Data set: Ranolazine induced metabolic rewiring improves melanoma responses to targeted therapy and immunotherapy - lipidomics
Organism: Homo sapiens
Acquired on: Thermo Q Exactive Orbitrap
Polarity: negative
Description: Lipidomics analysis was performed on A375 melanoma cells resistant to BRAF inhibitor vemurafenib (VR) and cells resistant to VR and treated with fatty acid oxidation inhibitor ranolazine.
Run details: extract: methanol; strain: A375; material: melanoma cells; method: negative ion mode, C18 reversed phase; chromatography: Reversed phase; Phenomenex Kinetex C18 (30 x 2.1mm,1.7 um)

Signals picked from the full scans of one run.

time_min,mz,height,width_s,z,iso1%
0.05,200.0825,5.4e3,2,-,-
0.05,173.0713,7.2e3,8,-,-
0.05,224.1039,7.1e3,3,-,-
0.06,130.0579,7.9e3,6,-,-
0.07,329.2336,5.1e3,3,-,-
0.07,228.1685,7.6e3,5,-,-
0.07,283.1191,6.6e3,3,-,-
0.07,239.0672,6.1e3,3,-,-
0.08,178.0867,5.6e3,2,-,-
0.09,145.0505,9.1e3,5,-,-
0.09,170.0928,7.5e3,8,-,-
0.09,269.1034,6.0e3,6,-,-
0.09,267.1241,5.4e3,3,-,-
0.09,207.1024,5.4e3,3,-,-
0.10,167.1069,7.5e3,8,-,-
0.11,373.1870,8.8e3,6,-,-
0.11,223.1087,7.9e3,7,-,-
0.11,209.1544,7.3e3,4,-,-
0.11,219.1137,6.1e3,4,-,-
0.11,200.0928,5.9e3,6,-,-
0.11,226.1196,7.4e3,4,-,-
0.11,287.9945,7.3e3,2,-,-
0.11,163.0756,7.0e3,6,-,-
0.11,593.1225,6.6e3,4,-,-
0.12,237.1497,6.8e3,3,-,-
0.12,227.1401,6.7e3,5,-,-
0.12,140.0343,6.2e3,4,-,-
0.13,260.1407,7.5e3,3,-,-
0.13,359.1715,7.2e3,7,-,-
0.13,156.0558,7.1e3,7,-,-
0.13,146.0350,5.2e3,2,-,-
0.13,218.9988,6.5e3,6,-,-
0.13,216.1140,6.0e3,4,-,-
0.14,303.2334,7.0e3,5,-,-
0.14,256.2000,6.4e3,4,-,-
0.14,133.0508,6.3e3,8,-,-
0.14,241.1558,5.4e3,3,-,-
0.15,259.0825,5.0e3,4,-,-
0.15,317.9769,7.8e3,6,-,-
0.15,202.1082,6.8e3,8,-,-
